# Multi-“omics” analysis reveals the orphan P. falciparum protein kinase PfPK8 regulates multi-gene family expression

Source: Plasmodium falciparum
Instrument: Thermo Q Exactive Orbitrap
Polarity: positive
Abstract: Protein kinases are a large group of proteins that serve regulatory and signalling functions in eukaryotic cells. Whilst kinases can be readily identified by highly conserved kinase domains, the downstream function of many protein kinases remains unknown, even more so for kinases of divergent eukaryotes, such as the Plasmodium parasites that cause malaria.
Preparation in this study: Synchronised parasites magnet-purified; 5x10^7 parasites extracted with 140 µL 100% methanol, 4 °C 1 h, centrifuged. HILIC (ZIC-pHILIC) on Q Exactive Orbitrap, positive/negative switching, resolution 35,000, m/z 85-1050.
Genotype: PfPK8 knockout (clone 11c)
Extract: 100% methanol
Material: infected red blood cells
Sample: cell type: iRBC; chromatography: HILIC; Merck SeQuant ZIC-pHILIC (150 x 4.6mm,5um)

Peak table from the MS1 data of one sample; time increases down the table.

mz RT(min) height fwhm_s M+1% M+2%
90.633 6.91 2.0e5 12 - -
87.847 6.91 1.4e5 7 - -
907.848 6.91 1.2e5 11 - -
760.440 6.93 3.6e5 10 - -
161.096 6.93 3.1e5 24 - -
1032.815 6.93 2.3e5 4 72 -
87.511 6.93 1.8e5 7 - -
97.198 6.93 1.8e5 6 - -
123.080 6.93 1.7e5 4 - -
984.275 6.93 1.7e5 20 - -
722.561 6.93 1.4e5 7 - -
927.819 6.95 4.4e5 80 - -
378.212 6.95 2.9e5 54 - -
691.510 6.95 2.0e5 11 - -
130.050 6.95 1.5e5 7 - -
892.823 6.95 1.3e5 15 - -
890.815 6.96 4.0e5 57 - -
861.773 6.96 2.7e5 42 - -
288.289 6.96 2.4e5 19 - -
885.773 6.96 2.1e5 6 - -
684.205 6.96 1.5e5 10 - -
90.520 6.96 1.3e5 9 - -
906.840 6.98 2.3e5 11 - -
123.055 6.98 1.6e5 8 - -
892.737 6.98 1.4e5 23 - -
626.572 7.00 1.3e5 8 - -
693.525 7.01 2.0e5 15 - -
87.511 7.01 1.6e5 5 - -
87.847 7.01 1.4e5 14 - -
99.865 7.01 1.4e5 7 - -
891.818 7.03 2.6e5 38 - -
204.123 7.03 2.2e5 50 - -
910.784 7.03 1.8e5 9 62 -
278.160 7.03 1.8e5 26 - -
880.821 7.03 1.3e5 8 - -
708.544 7.03 1.3e5 14 - -
97.533 7.03 1.3e5 41 - -
187.096 7.03 1.3e5 15 - -
134.081 7.03 1.1e5 9 - -
764.528 7.04 2.0e5 21 - -
322.186 7.04 1.1e5 22 - -
838.556 7.06 1.6e5 28 - -
90.744 7.06 1.4e5 5 - -
90.520 7.07 1.5e5 9 - -
729.526 7.07 1.5e5 4 - -
855.578 7.07 1.4e5 11 - -
90.409 7.09 3.2e5 27 - -
739.510 7.09 2.0e5 29 - -
97.422 7.09 1.8e5 35 - -
97.198 7.09 1.7e5 29 - -
601.517 7.09 1.3e5 12 - -
836.544 7.09 1.1e5 31 71 -
179.106 7.11 4.1e5 16 - -
158.154 7.11 1.8e5 4 - -
163.075 7.11 1.3e5 5 - -
193.122 7.11 1.2e5 17 - -
250.118 7.12 2.7e5 64 - -
251.164 7.12 1.8e5 11 - -
419.316 7.12 1.3e5 22 - -
96.974 7.14 1.4e5 9 - -
274.274 7.15 1.0e6 23 - -
882.606 7.15 6.2e5 98 - -
854.574 7.15 2.1e5 29 - -
878.575 7.15 1.2e5 4 - -
276.196 7.17 2.1e5 39 - -
90.744 7.17 1.6e5 7 - -
810.527 7.17 1.3e5 30 - -
880.590 7.19 2.6e5 27 51 -
813.552 7.19 2.0e5 38 76 -
627.434 7.19 1.5e5 7 - -
320.207 7.19 1.4e5 11 - -
130.966 7.20 1.9e5 5 - -
760.438 7.20 1.8e5 14 - -
239.149 7.20 1.5e5 24 - -
376.233 7.20 1.1e5 16 - -
865.580 7.22 1.6e5 6 - -
824.763 7.22 1.5e5 6 - -
275.277 7.23 1.9e5 14 - -
90.520 7.23 1.9e5 7 - -
256.175 7.23 1.5e5 7 - -
306.191 7.23 1.5e5 6 - -
271.154 7.23 1.3e5 11 - -
248.149 7.25 2.4e5 40 - -
122.081 7.25 1.2e5 7 - -
763.531 7.25 1.2e5 22 - -
834.600 7.25 1.1e5 6 - -
195.123 7.28 1.0e6 7 - -
786.531 7.28 2.2e5 31 - -
355.064 7.28 1.8e5 7 - -
206.139 7.28 1.3e5 4 - -
440.251 7.28 1.2e5 11 - -
470.370 7.28 1.0e5 11 - -
453.344 7.30 2.5e5 8 - -
212.149 7.30 2.1e5 8 - -
1004.787 7.30 1.1e5 24 - -
812.544 7.31 3.9e5 50 - -
114.091 7.31 1.6e5 11 - -
788.549 7.33 6.1e5 51 - -
87.735 7.33 2.6e5 19 - -
227.128 7.33 1.3e5 11 - -
678.507 7.33 1.2e5 5 - -
615.574 7.33 1.2e5 11 - -
87.518 7.33 1.2e5 14 - -
476.250 7.33 1.1e5 6 - -
215.139 7.33 1.1e5 6 - -
762.532 7.35 2.5e5 20 - -
787.525 7.35 1.1e5 14 - -
168.123 7.36 2.2e5 28 - -
150.027 7.38 1.4e5 8 - -
136.021 7.38 1.2e5 19 - -
843.730 7.39 5.1e5 55 - -
131.162 7.39 1.2e5 13 - -
764.534 7.41 1.5e5 4 - -
87.518 7.44 1.2e5 5 - -
172.170 7.46 2.7e5 39 - -
123.055 7.46 1.7e5 26 - -
837.684 7.47 1.3e5 21 - -
313.274 7.47 1.1e5 15 - -
188.128 7.49 2.1e5 24 - -
285.254 7.51 1.7e5 7 - -
752.558 7.51 1.6e5 6 - -
332.207 7.51 1.3e5 6 - -
144.982 7.52 1.0e6 116 - -
144.138 7.54 4.3e5 55 - -
842.719 7.56 3.6e5 42 - -
835.667 7.56 1.5e5 10 - -
87.518 7.56 1.5e5 8 - -
141.091 7.57 1.2e5 36 - -
166.097 7.59 1.3e5 12 - -
90.185 7.59 1.1e5 10 - -
285.170 7.59 1.1e5 5 - -
839.700 7.60 2.6e5 27 - -
231.186 7.60 1.2e5 10 - -
185.117 7.60 1.2e5 15 - -
830.718 7.62 1.7e5 24 - -
828.702 7.62 1.4e5 8 - -
412.342 7.62 1.1e5 8 - -
187.096 7.62 1.1e5 17 - -
243.207 7.64 1.1e5 11 - -
313.249 7.65 3.5e5 23 - -
773.652 7.65 2.4e5 13 - -
840.703 7.65 1.5e5 19 - -
323.233 7.65 1.2e5 9 - -
801.684 7.67 1.0e6 23 41 12
90.409 7.67 7.6e5 32 - -
195.065 7.67 4.9e5 17 - -
90.633 7.67 4.8e5 40 - -
90.521 7.67 3.9e5 29 - -
829.716 7.67 3.3e5 35 - -
87.624 7.67 2.7e5 5 - -
262.165 7.67 2.3e5 40 - -
235.913 7.67 2.3e5 8 - -
123.080 7.67 2.2e5 32 - -
87.519 7.67 2.0e5 9 - -
437.410 7.67 1.9e5 13 - -
393.311 7.67 1.8e5 16 - -
285.254 7.67 1.8e5 9 - -
292.175 7.67 1.8e5 8 - -
90.406 7.67 1.7e5 17 - -
139.075 7.67 1.5e5 7 - -
115.075 7.67 1.5e5 25 - -
87.735 7.67 1.5e5 7 - -
86.096 7.67 1.4e5 8 - -
256.165 7.67 1.3e5 7 - -
747.634 7.67 1.2e5 9 - -
240.142 7.67 1.1e5 10 - -
181.122 7.67 1.1e5 15 - -
301.249 7.67 1.1e5 7 - -
241.144 7.67 1.0e5 11 - -
841.715 7.68 6.1e5 41 - -
799.669 7.68 5.9e5 18 53 -
169.086 7.68 5.4e5 55 - -
146.980 7.68 5.4e5 80 - -
730.593 7.68 4.3e5 11 - -
171.102 7.68 4.0e5 19 - -
827.700 7.68 3.2e5 19 - -
290.160 7.68 3.2e5 32 - -
757.622 7.68 3.1e5 12 - -
318.191 7.68 2.8e5 48 - -
90.745 7.68 2.6e5 34 - -
362.217 7.68 2.4e5 20 - -
619.479 7.68 2.1e5 7 - -
114.091 7.68 1.9e5 8 - -
783.638 7.68 1.6e5 6 - -
246.170 7.68 1.4e5 9 - -
90.185 7.68 1.4e5 7 - -
111.080 7.68 1.3e5 15 - -
276.144 7.68 1.3e5 10 - -
398.327 7.68 1.2e5 6 - -
127.112 7.68 1.1e5 5 - -
310.244 7.68 1.0e5 10 - -
230.140 7.70 9.1e5 20 - -
192.138 7.70 3.3e5 38 - -
677.553 7.70 3.0e5 7 - -
217.107 7.70 2.8e5 20 - -
809.653 7.70 2.3e5 10 - -
304.175 7.70 2.2e5 46 - -
276.181 7.70 2.1e5 12 - -
233.915 7.70 2.0e5 6 - -
336.201 7.70 1.8e5 19 - -
